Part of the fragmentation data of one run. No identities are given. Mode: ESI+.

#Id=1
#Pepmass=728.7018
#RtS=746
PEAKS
105.0701(4%)
384.3275(5%)
386.3419(86%)
401.3540(2%)
403.3683(37%)
647.6320(7%)
665.5965(5%)
669.6282(100%)
670.6348(2%)
683.6467(7%)
693.6167(2%)
708.6066(5%)
728.6977(68%)

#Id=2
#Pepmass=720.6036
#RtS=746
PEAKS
355.3008(2%)
356.3113(5%)
384.3279(10%)
385.3285(23%)
386.3304(20%)
401.3536(8%)
402.3568(18%)
403.3625(13%)
649.6567(2%)
665.6039(4%)
666.5972(4%)
667.5538(3%)
667.6049(100%)
685.6035(18%)
691.6053(26%)
703.4645(6%)
703.6223(47%)
720.6089(67%)

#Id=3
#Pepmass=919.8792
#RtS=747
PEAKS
364.3564(3%)
381.3813(13%)
619.6110(6%)
645.6282(81%)
646.6089(2%)
663.6387(18%)
901.8591(6%)
901.8950(4%)
919.8755(100%)

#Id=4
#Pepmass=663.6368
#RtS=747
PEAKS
100.1106(5%)
364.3648(8%)
381.3792(58%)
383.4114(2%)
495.2500(2%)
551.3252(15%)
607.3651(4%)
607.3923(8%)
645.6266(100%)
663.6389(42%)

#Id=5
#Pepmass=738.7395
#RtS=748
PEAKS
74.0974(4%)
102.1294(2%)
366.3676(27%)
369.1424(18%)
381.3824(32%)
383.3865(27%)
404.3664(5%)
411.4380(14%)
643.5875(23%)
647.6230(21%)
647.6454(100%)
647.6740(38%)
665.6417(6%)
665.6617(98%)
675.6419(12%)
675.6793(63%)
694.6147(12%)
721.6434(6%)

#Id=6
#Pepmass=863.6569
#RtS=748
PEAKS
116.9676(9%)
134.9770(3%)
178.1526(3%)
195.0353(100%)
316.2063(5%)
723.5540(7%)
723.5836(6%)
739.6000(25%)
739.6263(4%)
863.6666(7%)

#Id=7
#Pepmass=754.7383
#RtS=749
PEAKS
74.0970(5%)
100.1139(2%)
381.3813(9%)
645.5832(17%)
645.6287(100%)
663.6306(42%)
681.6521(66%)

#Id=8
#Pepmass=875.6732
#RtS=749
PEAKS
195.0387(37%)
364.3507(9%)
381.3873(13%)
576.5148(11%)
645.6156(60%)
645.6357(100%)
663.6434(12%)
681.6189(16%)
681.6530(87%)
858.6856(4%)

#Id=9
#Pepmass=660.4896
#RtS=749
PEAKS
89.0652(8%)
133.0634(13%)
141.1545(3%)
163.0741(8%)
177.1106(14%)
185.1924(3%)
229.2050(13%)
359.3057(12%)
359.3217(8%)
360.3037(4%)
642.6026(48%)
643.4478(48%)
643.4855(5%)
643.5947(11%)
643.6198(11%)
660.4840(100%)

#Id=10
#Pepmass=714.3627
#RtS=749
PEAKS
105.0695(9%)
107.0513(2%)
133.0637(4%)
163.0770(4%)
171.0807(2%)
385.3260(6%)
386.3434(90%)
401.3579(3%)
403.3651(23%)
403.3968(8%)
414.3696(7%)
415.3767(12%)
637.2768(3%)
669.6265(100%)
696.6268(7%)
696.6511(4%)
697.6311(6%)
697.6724(6%)
708.5912(15%)
708.6188(22%)
714.3627(20%)

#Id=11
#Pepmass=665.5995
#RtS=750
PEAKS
100.1121(5%)
364.3552(4%)
366.3722(5%)
381.3828(26%)
383.3947(25%)
384.3179(8%)
401.3535(3%)
629.6448(2%)
647.5793(2%)
647.6373(100%)
648.6382(3%)

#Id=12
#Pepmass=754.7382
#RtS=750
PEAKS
74.0986(3%)
100.1128(3%)
114.1249(4%)
364.3675(7%)
381.3882(63%)
383.4072(14%)
409.4229(6%)
645.6337(100%)
645.6757(7%)
647.6483(5%)
663.6061(28%)
663.6418(89%)
681.6406(86%)
681.6621(10%)
681.6791(53%)

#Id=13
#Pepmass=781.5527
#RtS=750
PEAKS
335.1211(11%)
381.3832(17%)
382.3984(2%)
390.2075(5%)
391.2265(5%)
395.1937(4%)
646.6260(23%)
646.6556(9%)
664.6573(5%)
682.6161(12%)
682.6462(41%)
723.5917(100%)
723.6253(37%)
781.5500(27%)

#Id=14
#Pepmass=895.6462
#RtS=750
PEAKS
116.9676(5%)
152.9910(3%)
195.0364(100%)
384.3207(7%)
384.3440(3%)
401.3543(19%)
665.5908(45%)
681.5675(3%)
683.6042(9%)
683.6257(5%)
701.6081(36%)
701.6356(15%)
725.6062(4%)
895.6443(54%)

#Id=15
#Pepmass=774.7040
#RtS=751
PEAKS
74.0983(28%)
105.0715(2%)
384.3276(21%)
385.3415(3%)
386.3383(2%)
401.3490(22%)
412.3452(2%)
415.3767(2%)
429.3813(3%)
649.6250(2%)
665.5945(83%)
667.6116(11%)
683.6077(23%)
685.6058(5%)
693.6201(7%)
693.6450(5%)
697.6583(2%)
701.6221(52%)
711.6317(9%)
715.6816(4%)
729.6404(10%)
774.7048(100%)

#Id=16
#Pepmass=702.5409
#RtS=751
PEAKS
105.0706(3%)
355.3004(4%)
356.3013(4%)
384.3260(32%)
385.3302(31%)
386.3419(20%)
401.3531(23%)
402.3564(22%)
403.3676(8%)
639.5775(3%)
666.5997(100%)
667.6122(44%)
684.6089(19%)
685.6213(16%)

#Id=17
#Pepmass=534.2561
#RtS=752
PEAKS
60.0830(23%)
100.1110(4%)
101.0686(4%)
102.1267(5%)
155.0675(24%)
173.0796(61%)
517.2249(100%)
534.2551(33%)

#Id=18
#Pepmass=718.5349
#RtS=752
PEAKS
355.2971(4%)
384.3257(39%)
401.3523(31%)
665.5975(100%)
683.6067(24%)
701.6175(46%)

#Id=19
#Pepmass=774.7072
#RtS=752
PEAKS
74.0977(32%)
105.0669(3%)
355.2964(7%)
367.2992(4%)
384.3251(41%)
386.3488(4%)
401.3520(31%)
402.3537(2%)
429.3804(2%)
665.5977(100%)
667.6177(9%)
683.6075(33%)
685.6213(7%)
693.6257(10%)
693.6407(3%)
697.6447(7%)
701.6155(68%)
711.6219(3%)
711.6333(3%)
729.6315(5%)
729.6496(6%)
774.7070(91%)

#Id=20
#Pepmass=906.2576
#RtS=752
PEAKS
73.0479(1%)
147.0653(3%)
207.0337(5%)
221.0837(10%)
266.9980(2%)
281.0518(14%)
295.0994(3%)
324.9971(1%)
326.9699(1%)
341.0191(19%)
355.0694(28%)
384.3278(2%)
400.9667(1%)
400.9996(1%)
415.0337(3%)
429.0898(47%)
489.0434(1%)
489.0658(1%)
503.1057(2%)
889.2238(3%)
906.2510(100%)

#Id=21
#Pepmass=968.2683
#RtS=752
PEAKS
80.0503(100%)
221.0791(13%)
281.0511(13%)
341.0113(26%)
355.0676(9%)
384.3283(24%)
385.3224(15%)
386.3366(14%)
401.3496(33%)
402.3572(30%)
403.3758(9%)
404.3611(25%)
429.0864(20%)
665.5980(40%)
666.5922(26%)
667.5832(15%)
667.6124(75%)
668.6105(80%)
949.8749(25%)
950.9050(20%)
951.8544(10%)
968.2768(17%)

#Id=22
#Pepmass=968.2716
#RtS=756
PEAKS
80.0507(7%)
355.2992(3%)
384.3266(19%)
385.3295(5%)
386.3406(21%)
387.3448(9%)
401.3524(19%)
402.3561(9%)
403.3669(17%)
404.3754(6%)
665.5910(5%)
667.6113(96%)
668.6143(100%)
949.8422(4%)
949.8775(6%)
950.8268(6%)
950.8705(25%)

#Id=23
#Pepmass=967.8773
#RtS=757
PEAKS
384.3250(14%)
386.3410(17%)
401.3516(14%)
403.3676(15%)
667.6111(100%)
949.8673(17%)
967.8758(78%)

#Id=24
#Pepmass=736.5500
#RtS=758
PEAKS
74.0972(8%)
87.0454(3%)
195.0422(4%)
283.2810(4%)
353.1398(3%)
371.1717(3%)
381.3861(11%)
619.6073(20%)
621.4500(7%)
621.6128(16%)
637.6217(10%)
639.6035(43%)
639.6290(3%)
645.6340(18%)
657.6047(20%)
657.6314(18%)
663.6451(10%)
678.5939(100%)
683.5807(17%)
719.6075(7%)
719.6378(7%)
736.5480(77%)

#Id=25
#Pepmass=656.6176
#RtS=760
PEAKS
252.2692(4%)
264.2648(14%)
265.2525(3%)
268.2587(3%)
270.2766(3%)
282.2739(33%)
300.2898(16%)
318.2968(3%)
356.3586(3%)
428.3556(3%)
590.5679(2%)
602.5424(3%)
602.6100(2%)
620.5883(15%)
638.6035(100%)
639.5872(6%)
656.6093(60%)

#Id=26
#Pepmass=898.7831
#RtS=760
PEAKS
254.2834(5%)
282.2796(100%)
300.3031(16%)
599.5076(84%)
599.5333(7%)
601.5084(81%)
601.5408(22%)
620.5917(15%)
638.5771(57%)
638.6360(23%)
881.7638(27%)
898.7769(72%)
898.7939(45%)

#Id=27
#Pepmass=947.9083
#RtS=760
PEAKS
381.3837(5%)
383.3988(6%)
647.6416(86%)
929.8854(21%)
929.9373(5%)
947.9086(100%)

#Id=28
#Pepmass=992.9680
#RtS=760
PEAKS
381.3845(4%)
383.3987(3%)
384.3236(8%)
386.3412(11%)
401.3455(7%)
401.3648(3%)
403.3615(5%)
647.6382(42%)
647.6700(9%)
665.5851(4%)
666.5944(4%)
667.5670(3%)
667.6062(20%)
929.8973(10%)
947.9071(100%)

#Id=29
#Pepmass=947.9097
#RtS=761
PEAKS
381.3836(5%)
383.4001(5%)
645.6234(2%)
647.6421(81%)
929.8910(13%)
947.9077(100%)

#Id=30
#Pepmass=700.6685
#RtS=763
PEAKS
105.0703(3%)
355.3004(4%)
384.3256(40%)
386.3372(9%)
400.3586(8%)
401.3526(34%)
403.3655(3%)
417.3806(3%)
664.5861(4%)
665.5955(100%)
682.6077(4%)
683.6061(44%)

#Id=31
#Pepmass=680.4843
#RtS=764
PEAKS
100.1109(5%)
381.3859(15%)
382.3861(10%)
383.1424(6%)
439.1991(17%)
495.2623(59%)
551.3231(51%)
551.5026(13%)
595.2784(7%)
607.3871(43%)
607.4167(5%)
621.6096(4%)
621.6351(12%)
644.6057(38%)
645.6241(51%)
649.6484(7%)
662.6226(9%)
662.6526(12%)
663.4505(100%)
663.6207(5%)
663.6434(9%)
680.4892(6%)

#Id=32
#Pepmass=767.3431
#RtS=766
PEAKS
102.1285(2%)
133.0879(1%)
195.0354(2%)
198.9770(1%)
395.1777(17%)
469.2687(1%)
577.5092(1%)
577.5527(1%)
578.5164(3%)
595.5540(1%)
648.6891(1%)
666.6428(1%)
707.5853(4%)
707.6293(1%)
709.5957(1%)
709.6710(1%)
750.5034(7%)
767.3436(100%)

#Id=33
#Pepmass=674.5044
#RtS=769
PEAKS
105.0697(3%)
355.2980(4%)
358.3073(28%)
375.3331(13%)
384.3254(27%)
401.3473(16%)
639.5764(100%)
657.4482(4%)
657.5868(26%)

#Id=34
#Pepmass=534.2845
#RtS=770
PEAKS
60.0829(17%)
101.0583(7%)
111.0465(4%)
155.0716(21%)
173.0757(18%)
474.3598(9%)
488.3236(9%)
517.2242(100%)
517.2496(6%)

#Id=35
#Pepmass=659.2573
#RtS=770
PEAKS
105.0681(4%)
358.2859(2%)
358.3081(15%)
359.3119(15%)
375.3366(18%)
384.3297(10%)
386.3357(13%)
387.3344(10%)
403.3687(4%)
640.5578(7%)
641.5663(13%)
641.5957(10%)
642.5697(15%)
642.6049(48%)
659.2654(100%)

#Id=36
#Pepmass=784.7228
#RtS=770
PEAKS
100.1120(8%)
384.3117(7%)
384.3269(5%)
386.3411(15%)
401.3517(41%)
403.3725(20%)
667.6040(100%)
667.6297(33%)
685.6047(31%)
685.6334(22%)
685.6458(15%)
724.6093(18%)

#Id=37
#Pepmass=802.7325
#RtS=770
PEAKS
102.1282(43%)
384.3249(8%)
385.3161(10%)
385.3410(6%)
386.3443(13%)
401.3600(4%)
403.3611(6%)
665.5651(7%)
666.5912(7%)
667.5967(20%)
667.6280(6%)
684.6130(7%)
685.6131(8%)
701.6102(7%)
701.6373(8%)
702.5795(6%)
702.6113(11%)
703.5950(7%)
703.6240(9%)
703.6549(12%)
729.6476(6%)
802.7296(100%)

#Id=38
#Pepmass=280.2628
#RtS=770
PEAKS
41.0416(9%)
46.0672(35%)
55.0576(22%)
57.0722(4%)
69.0729(17%)
81.0725(18%)
83.0872(5%)
91.0565(10%)
93.0745(19%)
94.0369(7%)
95.0847(29%)
97.1015(3%)
105.0695(10%)
109.0997(14%)
111.1161(4%)
121.0309(4%)
122.0360(19%)
149.0234(100%)
150.0291(80%)
161.1287(34%)
196.0558(5%)
263.2333(44%)

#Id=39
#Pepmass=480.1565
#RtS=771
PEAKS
60.0809(13%)
87.0429(3%)
107.9681(3%)
108.0782(3%)
147.0804(14%)
149.0426(4%)
207.0340(15%)
223.0631(9%)
281.0607(2%)
381.3009(11%)
395.1865(100%)

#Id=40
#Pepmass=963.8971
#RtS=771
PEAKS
364.3360(4%)
364.3589(3%)
381.3764(7%)
645.6020(13%)
645.6329(62%)
645.6785(3%)
663.6357(21%)
663.6581(18%)
945.8939(18%)
945.9158(12%)
963.8853(100%)

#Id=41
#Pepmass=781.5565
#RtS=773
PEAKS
381.3811(4%)
382.3944(3%)
395.1755(3%)
645.6152(2%)
645.6340(2%)
646.6277(29%)
663.6307(3%)
664.6340(8%)
681.6412(8%)
682.6249(6%)
682.6606(21%)
723.5984(100%)
781.5486(13%)

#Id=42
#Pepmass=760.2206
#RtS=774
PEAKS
355.3002(4%)
384.3258(32%)
401.3509(29%)
665.5942(100%)
683.6057(21%)
701.6161(66%)
760.2163(4%)

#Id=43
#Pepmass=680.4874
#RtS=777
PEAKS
261.2199(6%)
364.3525(7%)
381.3837(19%)
439.1981(32%)
495.2612(19%)
495.2802(49%)
551.3229(61%)
551.5074(14%)
607.3537(9%)
607.3737(9%)
607.3995(39%)
621.5983(12%)
621.6317(3%)
644.6268(15%)
644.6394(9%)
645.6292(43%)
662.6111(9%)
662.6344(9%)
663.4094(6%)
663.4491(100%)
663.6660(3%)
680.4803(17%)

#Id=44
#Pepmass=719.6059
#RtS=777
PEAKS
356.3016(2%)
384.3269(16%)
385.3297(26%)
401.3530(13%)
402.3558(20%)
665.5899(2%)
666.6006(100%)
684.6084(21%)
702.6198(52%)
719.6159(7%)

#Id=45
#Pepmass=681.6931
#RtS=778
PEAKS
100.1124(5%)
364.3553(11%)
381.3827(41%)
645.6259(100%)
646.6290(3%)
663.6343(28%)

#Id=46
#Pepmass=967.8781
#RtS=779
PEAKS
384.3252(24%)
401.3511(29%)
665.5953(100%)
666.5994(2%)
667.6132(9%)
683.6019(14%)
949.8589(20%)
967.8741(96%)

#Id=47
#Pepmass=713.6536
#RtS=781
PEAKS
105.0701(5%)
163.0762(19%)
384.3237(30%)
386.3405(20%)
401.3502(40%)
414.3578(10%)
414.3755(77%)
431.3754(26%)
431.4056(34%)
646.6107(19%)
650.6558(13%)
650.6918(13%)
652.6533(13%)
664.6335(26%)
668.6596(26%)
682.6374(26%)
695.6284(100%)
695.6558(63%)
696.6776(20%)
713.6483(64%)

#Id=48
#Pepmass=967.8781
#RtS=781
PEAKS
355.2974(2%)
384.3271(20%)
401.3511(26%)
663.4958(2%)
665.5951(100%)
666.6083(4%)
667.6122(5%)
683.6091(14%)
949.8480(6%)
949.8846(7%)
967.8780(84%)

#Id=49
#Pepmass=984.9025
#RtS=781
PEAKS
384.3271(18%)
385.3256(2%)
401.3519(25%)
665.5954(94%)
666.5790(6%)
666.6052(7%)
667.6021(2%)
667.6263(3%)
683.6107(12%)
949.8573(16%)
966.8539(5%)
966.8831(2%)
967.8770(100%)

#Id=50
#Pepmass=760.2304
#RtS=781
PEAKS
355.2996(3%)
384.3251(35%)
401.3506(27%)
665.5930(100%)
683.6067(20%)
701.6143(57%)

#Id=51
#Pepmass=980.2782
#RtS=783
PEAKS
73.0473(1%)
147.0654(3%)
207.0323(3%)
221.0855(8%)
267.0003(1%)
281.0511(21%)
295.1008(3%)
299.0657(1%)
326.9650(1%)
341.0188(12%)
355.0696(18%)
359.0282(1%)
369.1226(2%)
400.9865(1%)
415.0324(6%)
429.0899(24%)
503.1068(16%)
963.1979(1%)
963.2360(1%)
963.2776(1%)
963.9138(1%)
980.2751(100%)

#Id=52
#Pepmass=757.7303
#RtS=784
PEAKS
195.0095(9%)
281.0353(8%)
281.0549(16%)
341.0158(17%)
386.3430(34%)
387.3509(51%)
401.3626(6%)
404.3682(29%)
414.3799(24%)
415.3670(14%)
429.0919(26%)
431.4011(16%)
432.3947(10%)
503.1044(11%)
640.5595(8%)
640.5953(8%)
695.6312(8%)
697.6592(21%)
697.6909(4%)
698.6686(100%)
757.7205(76%)

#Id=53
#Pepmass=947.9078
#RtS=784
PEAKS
364.3593(4%)
381.3850(5%)
645.6310(66%)
647.6663(3%)
663.6335(15%)
929.9012(16%)
931.4348(1%)
947.9073(100%)

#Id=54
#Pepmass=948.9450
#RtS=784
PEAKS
100.1109(5%)
364.3492(4%)
364.3678(2%)
365.3553(3%)
381.3831(17%)
382.3865(6%)
382.3983(3%)
645.5749(2%)
645.6233(84%)
645.7045(3%)
646.6310(100%)
647.6270(11%)
648.6442(12%)
663.6427(10%)
663.6743(2%)
664.6124(2%)
664.6423(8%)
664.6652(11%)
929.9196(7%)
930.8538(4%)
930.9012(32%)

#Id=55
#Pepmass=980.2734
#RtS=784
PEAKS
147.0653(2%)
207.0307(1%)
221.0857(9%)
266.9973(2%)
281.0528(25%)
295.1022(4%)
326.9635(2%)
341.0197(15%)
355.0710(22%)
364.3552(2%)
381.3860(2%)
415.0380(6%)
429.0916(28%)
503.1031(25%)
563.0742(2%)
645.6374(5%)
646.6288(9%)
646.6583(2%)
948.8981(5%)
963.1965(1%)
963.2364(4%)
980.2716(100%)

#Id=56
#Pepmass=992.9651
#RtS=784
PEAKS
221.0819(5%)
281.0524(10%)
299.0621(5%)
341.0284(8%)
355.0799(14%)
381.3743(7%)
645.6136(37%)
645.6433(30%)
647.6458(17%)
663.6262(6%)
929.9109(5%)
929.9411(2%)
947.8669(25%)
947.9084(100%)
947.9590(19%)

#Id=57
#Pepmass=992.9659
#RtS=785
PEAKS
381.3748(2%)
645.6251(45%)
663.6362(8%)
929.8738(3%)
929.9030(4%)
947.8997(100%)
992.9563(5%)

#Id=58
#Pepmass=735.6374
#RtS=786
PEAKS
105.0714(2%)
384.3223(1%)
385.3216(5%)
386.3185(2%)
386.3412(14%)
414.3745(6%)
414.4090(1%)
417.3499(2%)
664.5896(7%)
668.5773(1%)
682.5993(2%)
718.3315(11%)
718.6119(1%)
718.6403(2%)
735.6407(100%)

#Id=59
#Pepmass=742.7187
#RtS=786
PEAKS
74.0972(5%)
367.3044(7%)
383.3872(6%)
384.3184(25%)
386.3369(32%)
386.3795(5%)
401.3511(12%)
401.3730(6%)
403.3683(22%)
414.3698(50%)
431.3865(8%)
431.4024(12%)
646.6405(10%)
647.6433(32%)
665.5981(46%)
682.6365(8%)
683.5812(7%)
683.6290(11%)
683.6633(18%)
697.6547(100%)
697.7052(8%)
742.7203(45%)

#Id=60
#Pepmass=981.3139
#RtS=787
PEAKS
147.0660(13%)
207.0357(25%)
221.0864(42%)
222.0886(18%)
281.0496(100%)
282.0519(42%)
295.1006(20%)
327.9702(9%)
341.0165(58%)
342.0208(14%)
355.0683(85%)
356.0668(41%)
370.1262(9%)
415.0319(27%)
416.0455(9%)
429.0865(81%)
430.0909(73%)
503.1021(57%)
504.1103(71%)
663.5917(19%)
964.2487(22%)
964.7228(10%)

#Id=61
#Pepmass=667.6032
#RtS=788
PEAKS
100.1099(4%)
105.0765(7%)
381.3799(10%)
382.3744(8%)
383.3767(14%)
384.3171(3%)
384.3358(12%)
384.4138(15%)
386.3444(26%)
401.3431(12%)
403.3595(3%)
403.3747(6%)
647.6392(9%)
649.6400(100%)
667.5992(20%)

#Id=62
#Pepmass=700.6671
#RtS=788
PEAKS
131.0855(2%)
355.2965(4%)
367.3046(3%)
384.3260(41%)
386.3400(4%)
401.3530(32%)
664.5905(6%)
665.5945(100%)
683.6054(21%)
700.6609(6%)

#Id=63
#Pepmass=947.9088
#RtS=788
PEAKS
381.3854(9%)
645.6214(63%)
647.6518(3%)
663.6360(12%)
929.8685(4%)
929.8996(9%)
947.9062(100%)

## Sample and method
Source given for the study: unidentified soil organisms
Acquired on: TripleTOF 5600
Study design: Untargeted metabolomics of soil samples was used to study how soil metabolites change under different nitrogen deposition conditions.
Method: positive mode, TripleTOF 5600
Material: soil
Dataset: Nitrogen deposition soil samples
Keywords: untargeted soil metabolomics
